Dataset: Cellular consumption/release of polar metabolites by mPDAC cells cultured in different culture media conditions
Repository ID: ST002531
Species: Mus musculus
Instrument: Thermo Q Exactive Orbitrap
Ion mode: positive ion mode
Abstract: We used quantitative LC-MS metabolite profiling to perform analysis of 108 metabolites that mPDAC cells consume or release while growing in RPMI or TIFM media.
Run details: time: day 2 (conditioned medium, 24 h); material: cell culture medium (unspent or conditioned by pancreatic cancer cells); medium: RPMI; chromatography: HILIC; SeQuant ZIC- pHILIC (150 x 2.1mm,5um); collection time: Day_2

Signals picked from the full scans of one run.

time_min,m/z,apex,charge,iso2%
6.58,119.329,1.2e5,-,-
6.58,224.300,1.2e5,-,-
6.58,85.191,1.1e5,-,-
6.58,89.217,1.1e5,-,-
6.58,74.222,9.8e4,-,-
6.58,72.399,9.6e4,-,-
6.58,96.145,9.2e4,-,-
6.58,98.953,9.1e4,-,-
6.58,93.455,8.4e4,-,-
6.60,306.182,1.8e5,-,-
6.60,523.471,1.7e5,-,-
6.60,192.272,1.6e5,-,-
6.60,211.764,1.5e5,-,-
6.60,92.482,1.5e5,-,-
6.60,115.967,1.4e5,-,-
6.60,216.059,1.4e5,-,-
6.60,395.816,1.2e5,-,-
6.60,116.078,1.2e5,-,-
6.60,166.949,1.2e5,-,-
6.60,197.556,1.2e5,-,-
6.60,245.186,1.2e5,-,-
6.60,119.963,1.1e5,-,-
6.60,82.647,1.1e5,-,-
6.60,113.241,1.1e5,-,-
6.60,78.099,1.0e5,-,-
6.60,117.451,1.0e5,-,-
6.60,85.261,9.9e4,-,-
6.60,99.431,9.2e4,-,-
6.62,159.522,4.0e5,-,-
6.62,176.066,3.8e5,-,-
6.62,272.135,2.6e5,-,-
6.62,331.223,2.3e5,-,-
6.62,514.313,2.0e5,-,-
6.62,753.789,1.9e5,-,-
6.62,662.517,1.9e5,-,-
6.62,824.701,1.7e5,-,-
6.62,340.976,1.6e5,-,-
6.62,517.422,1.6e5,-,-
6.62,256.782,1.6e5,-,-
6.62,145.098,1.6e5,-,-
6.62,162.563,1.5e5,-,-
6.62,158.097,1.5e5,-,-
6.62,130.864,1.4e5,-,-
6.62,72.081,1.4e5,-,-
6.62,109.809,1.4e5,-,-
6.62,250.887,1.3e5,-,-
6.62,608.137,1.3e5,-,-
6.62,74.852,1.3e5,-,-
6.62,341.048,1.2e5,-,-
6.62,586.850,1.2e5,-,-
6.62,165.625,1.2e5,-,-
6.62,80.151,1.1e5,-,-
6.62,444.271,1.1e5,-,-
6.62,104.427,1.1e5,-,-
6.62,93.019,1.1e5,-,-
6.62,90.458,1.1e5,-,-
6.62,108.151,1.0e5,-,-
6.62,312.402,1.0e5,-,-
6.62,106.000,9.3e4,-,-
6.62,94.340,8.6e4,-,-
6.64,260.163,3.6e5,-,-
6.64,424.007,2.1e5,-,-
6.64,294.446,1.9e5,-,-
6.64,329.143,1.9e5,-,-
6.64,215.095,1.7e5,-,-
6.64,213.094,1.6e5,-,-
6.64,133.073,1.5e5,-,-
6.64,149.337,1.5e5,-,-
6.64,463.565,1.5e5,-,-
6.64,360.174,1.4e5,-,-
6.64,250.891,1.4e5,-,-
6.64,271.363,1.4e5,-,-
6.64,94.785,1.3e5,-,-
6.64,98.805,1.2e5,-,-
6.64,314.116,1.2e5,-,-
6.64,506.430,1.2e5,-,-
6.64,226.108,1.2e5,-,-
6.64,85.187,1.1e5,-,-
6.64,452.395,1.1e5,-,-
6.64,74.204,1.0e5,-,-
6.64,90.042,9.9e4,-,-
6.64,79.115,9.8e4,-,-
6.64,85.194,9.5e4,-,-
6.64,88.810,8.8e4,-,-
6.64,74.224,8.6e4,-,-
6.66,272.080,5.0e5,-,-
6.66,212.085,2.6e5,-,-
6.66,159.582,2.4e5,-,-
6.66,136.097,2.0e5,-,-
6.66,350.418,1.9e5,-,-
6.66,384.583,1.7e5,-,-
6.66,469.810,1.7e5,-,-
6.66,245.196,1.5e5,-,-
6.66,210.088,1.4e5,-,-
6.66,287.218,1.3e5,-,-
6.66,188.445,1.2e5,-,-
6.66,320.606,1.2e5,-,-
6.66,115.949,1.1e5,-,-
6.66,75.486,9.4e4,-,-
6.66,98.794,9.4e4,-,-
6.68,97.533,1.3e5,-,-
6.68,238.200,1.2e5,-,-
6.68,115.618,1.2e5,-,-
6.68,115.018,1.1e5,-,-
6.68,206.245,1.1e5,-,-
6.68,221.041,1.0e5,-,-
6.68,75.805,1.0e5,-,-
6.70,311.033,6.1e5,-,-
6.70,123.103,3.0e5,-,-
6.70,668.131,2.1e5,-,-
6.70,257.170,1.7e5,-,-
6.70,221.093,1.7e5,-,-
6.70,238.181,1.6e5,-,-
6.70,75.032,1.2e5,-,-
6.70,85.206,9.6e4,-,-
6.70,115.986,9.5e4,-,-
6.72,376.140,5.0e5,-,-
6.72,159.090,3.7e5,-,-
6.72,137.046,1.7e5,-,-
6.72,161.097,1.3e5,-,-
6.74,182.061,2.4e5,-,-
6.74,132.127,1.7e5,-,-
6.74,290.270,1.5e5,-,-
6.74,155.107,1.2e5,-,-
6.74,279.160,1.2e5,-,-
6.74,85.183,8.4e4,-,-
6.74,89.079,6.8e4,-,-
6.74,98.817,5.7e4,-,-
6.76,377.051,1.8e5,-,-
6.76,242.159,7.8e4,-,-
6.78,310.311,1.8e5,-,-
6.78,132.143,1.5e5,-,-
6.78,261.145,1.2e5,-,-
6.78,123.056,1.1e5,-,-
6.78,283.166,8.3e4,-,-
6.78,261.160,7.5e4,-,-
6.78,638.340,6.6e4,-,-
6.79,117.186,1.4e5,-,-
6.79,187.108,8.3e4,-,-
6.79,388.343,7.1e4,-,-
6.81,422.128,3.4e5,-,-
6.81,477.167,2.0e5,-,-
6.81,150.039,1.8e5,-,-
6.81,392.288,1.2e5,-,-
6.81,680.481,1.1e5,-,-
6.81,157.171,1.0e5,-,-
6.81,383.219,9.4e4,-,-
6.81,155.055,8.0e4,-,-
6.81,340.802,7.9e4,-,-
6.81,140.119,5.7e4,-,-
6.81,85.176,5.6e4,-,-
6.83,150.050,3.5e5,-,-
6.83,487.394,1.4e5,-,-
6.83,171.942,1.3e5,-,-
6.83,340.987,1.1e5,-,-
6.83,316.191,1.1e5,-,-
6.83,159.461,1.1e5,-,-
6.83,208.128,9.2e4,-,-
6.83,350.327,6.9e4,-,-
6.85,150.075,3.8e5,-,-
6.85,150.044,2.2e5,-,-
6.85,194.023,2.0e5,-,-
6.85,638.080,1.9e5,-,-
6.85,150.082,1.7e5,-,-
6.85,228.036,1.4e5,-,-
6.85,647.459,1.2e5,-,-
6.85,159.113,8.4e4,-,-
6.85,106.049,8.3e4,-,-
6.85,192.160,7.4e4,-,-
6.85,152.945,7.1e4,-,-
6.85,541.360,6.6e4,-,-
6.85,143.322,6.4e4,-,-
6.85,86.032,4.5e4,-,-
6.87,388.190,2.9e5,1,-
6.87,361.147,2.4e5,-,-
6.87,199.108,2.3e5,-,-
6.87,206.115,2.1e5,-,-
6.87,229.200,1.4e5,-,-
6.87,279.102,1.1e5,-,-
6.87,143.074,9.0e4,-,-
6.87,85.261,6.9e4,-,-
6.87,121.251,4.9e4,-,-
6.89,282.120,3.4e5,1,-
6.89,157.071,1.6e5,-,-
6.89,74.024,1.6e5,-,-
6.89,207.104,1.2e5,-,-
6.89,134.032,1.2e5,-,-
6.89,188.472,9.6e4,-,-
6.89,865.299,9.6e4,-,-
6.89,294.443,7.9e4,-,-
6.89,125.920,7.6e4,-,-
6.89,168.124,7.6e4,-,-
6.89,90.037,7.3e4,-,-
6.89,586.863,7.1e4,-,-
6.89,171.138,6.6e4,-,-
6.89,98.072,5.6e4,-,-
6.89,75.486,5.0e4,-,-
6.91,130.065,1.4e5,-,-
6.91,206.095,1.0e5,-,-
6.91,159.463,8.2e4,-,-
